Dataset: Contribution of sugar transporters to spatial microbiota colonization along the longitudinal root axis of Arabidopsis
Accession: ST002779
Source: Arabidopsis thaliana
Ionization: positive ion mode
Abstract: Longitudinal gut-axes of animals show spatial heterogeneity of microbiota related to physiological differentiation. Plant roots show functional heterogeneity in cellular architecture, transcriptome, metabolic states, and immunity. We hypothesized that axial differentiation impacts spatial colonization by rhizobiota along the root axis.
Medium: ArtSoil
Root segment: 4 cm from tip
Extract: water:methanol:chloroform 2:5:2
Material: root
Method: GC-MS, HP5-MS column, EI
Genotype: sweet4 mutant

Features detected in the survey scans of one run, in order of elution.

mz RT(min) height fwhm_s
81.0 5.52 5.6e3 2
155.0 5.52 5.7e3 1
235.0 5.53 2.4e3 1
117.1 5.54 1.1e4 1
128.1 5.57 7.0e3 1
95.0 5.61 1.9e3 2
144.0 5.62 4.5e3 2
116.0 5.62 3.3e3 2
146.1 5.63 4.9e3 8
157.0 5.64 2.7e3 1
248.9 5.64 1.7e3 1
265.0 5.64 2.0e3 2
129.1 5.64 2.5e3 4
84.1 5.67 8.3e3 2
113.1 5.67 6.3e3 2
98.1 5.67 5.5e3 2
99.1 5.67 3.4e3 2
83.0 5.67 2.4e3 2
89.0 5.67 1.5e4 1
104.0 5.67 1.5e4 1
119.0 5.67 1.2e4 1
85.1 5.73 1.3e4 2
84.1 5.73 6.9e3 2
99.1 5.73 4.8e3 2
167.0 5.74 2.2e3 1
163.0 5.74 1.9e3 1
208.0 5.74 1.9e3 2
113.1 5.75 1.4e4 1
112.1 5.75 8.5e3 1
156.1 5.75 2.0e3 2
99.1 5.80 6.9e3 1
129.1 5.80 4.2e3 2
83.1 5.80 2.5e3 2
98.0 5.80 4.5e3 2
87.0 5.80 4.1e3 2
190.1 5.82 2.8e3 3
251.0 5.83 3.7e3 1
150.0 5.85 3.3e3 2
175.1 5.86 1.2e4 1
160.0 5.86 3.5e3 1
219.1 5.87 3.4e3 1
146.1 5.87 4.5e3 4
129.0 5.88 2.4e3 3
241.0 5.93 2.7e3 1
120.0 5.93 2.4e3 2
197.0 5.93 2.6e3 2
137.0 5.94 2.3e3 2
122.0 5.94 9.0e3 1
136.0 5.94 6.9e3 2
83.0 5.94 2.6e3 2
97.0 5.94 4.4e3 2
181.0 5.95 5.0e3 1
112.0 5.95 2.4e3 3
189.0 5.97 2.3e3 2
191.0 5.97 9.0e3 1
279.0 5.97 5.5e3 1
193.0 5.97 3.1e3 1
246.9 5.97 2.8e3 1
263.0 5.97 1.9e3 1
176.9 5.97 1.9e3 1
153.9 5.98 2.8e3 1
113.1 5.99 4.7e3 2
115.0 5.99 4.3e3 2
97.1 5.99 4.1e3 2
87.0 5.99 3.8e3 2
171.1 6.00 4.2e3 2
146.1 6.07 3.6e3 5
174.0 6.08 6.7e3 1
228.0 6.09 5.9e3 2
97.0 6.11 5.0e3 2
128.1 6.11 5.2e3 2
95.0 6.11 2.2e3 2
98.1 6.13 5.1e3 2
151.0 6.13 7.6e3 1
166.0 6.13 2.4e3 1
113.1 6.14 1.4e4 1
99.1 6.14 8.1e3 2
83.1 6.14 3.7e3 2
170.2 6.14 2.3e3 2
174.0 6.15 8.2e3 1
112.1 6.16 6.9e3 3
191.0 6.17 1.3e4 1
193.0 6.17 4.6e3 2
247.0 6.17 4.0e3 1
263.0 6.17 3.1e3 1
177.0 6.17 2.9e3 1
265.0 6.17 2.3e3 1
205.0 6.17 1.9e3 1
279.0 6.17 9.2e3 1
189.0 6.17 4.9e3 2
140.0 6.17 3.0e3 1
187.1 6.17 5.2e3 2
145.0 6.17 2.9e3 1
104.0 6.18 3.5e3 2
186.0 6.18 2.9e3 2
256.0 6.18 2.2e3 1
84.1 6.20 5.6e3 2
113.1 6.20 5.6e3 2
99.0 6.21 3.0e3 2
66.9 6.21 3.9e3 1
101.0 6.21 5.3e3 2
129.0 6.21 3.8e3 2
87.0 6.21 3.4e3 2
115.0 6.21 3.2e3 3
88.9 6.21 2.7e3 2
175.0 6.21 2.2e3 1
88.0 6.22 1.3e4 1
102.0 6.22 4.8e3 1
150.0 6.22 3.3e3 2
203.0 6.22 2.9e3 1
174.1 6.27 9.2e3 1
285.0 6.27 3.6e3 1
221.1 6.29 4.5e3 1
251.0 6.29 3.2e3 1
197.1 6.29 2.7e3 1
83.0 6.31 2.2e3 2
117.0 6.31 1.0e4 1
129.0 6.31 3.5e3 2
145.0 6.31 1.8e3 1
105.0 6.34 4.0e3 2
120.0 6.34 1.8e3 2
177.0 6.37 9.1e3 1
205.0 6.37 7.9e3 1
161.0 6.37 3.6e3 1
66.9 6.37 1.8e3 18
133.0 6.37 7.5e3 2
207.0 6.38 6.0e3 2
281.0 6.38 2.1e3 2
192.9 6.38 1.9e3 1
173.1 6.44 3.7e3 1
129.0 6.45 3.2e3 2
201.1 6.46 1.2e4 1
145.1 6.46 6.6e3 1
160.1 6.46 6.6e3 1
117.0 6.46 6.6e3 2
83.1 6.46 3.6e3 2
144.0 6.46 3.5e3 2
98.1 6.46 4.5e3 2
146.1 6.50 8.3e3 2
174.0 6.50 4.8e3 1
156.0 6.50 4.6e3 1
128.0 6.50 2.7e3 2
154.0 6.50 2.7e3 1
170.0 6.52 5.4e3 1
120.0 6.52 2.2e3 1
217.1 6.52 4.5e3 1
102.0 6.52 1.9e3 3
154.0 6.57 7.9e3 1
117.0 6.62 1.1e4 2
145.1 6.62 1.1e4 1
159.1 6.62 1.1e4 1
129.0 6.62 8.8e3 1
115.1 6.62 7.7e3 2
143.0 6.62 6.7e3 2
160.0 6.62 5.2e3 1
187.1 6.62 4.8e3 3
111.1 6.62 4.4e3 1
109.1 6.62 4.4e3 2
173.0 6.62 3.0e3 1
144.0 6.62 2.0e3 1
67.0 6.62 3.1e3 3
95.0 6.62 2.2e3 1
113.1 6.63 1.3e4 2
70.1 6.63 1.1e4 2
112.1 6.63 3.4e3 1
84.1 6.63 9.1e3 2
99.1 6.63 4.2e3 2
98.1 6.63 2.8e3 2
105.0 6.65 9.4e3 2
136.0 6.65 4.8e3 2
244.0 6.67 8.5e3 1
151.0 6.67 5.1e3 1
152.0 6.67 1.9e3 2
274.0 6.67 1.9e3 1
83.0 6.67 2.3e3 2
112.1 6.68 3.3e3 2
89.0 6.68 3.0e3 2
111.0 6.68 2.1e3 2
61.0 6.68 2.8e3 2
101.0 6.69 2.2e3 3
101.9 6.69 2.0e3 2
190.1 6.69 6.8e3 2
100.0 6.69 4.5e3 2
218.1 6.69 4.0e3 2
191.0 6.69 2.9e3 2
94.0 6.69 1.9e3 2
128.0 6.69 2.9e3 2
99.0 6.69 2.0e3 2
71.1 6.69 1.2e4 2
84.1 6.69 3.7e3 2
85.1 6.70 7.8e3 2
204.0 6.70 2.9e3 2
113.0 6.70 2.7e3 2
71.1 6.77 5.9e3 3
142.0 6.81 4.1e3 2
160.0 6.82 2.0e3 2
183.0 6.82 2.0e3 1
225.0 6.86 5.1e3 1
240.0 6.86 4.9e3 2
332.0 6.86 3.3e3 2
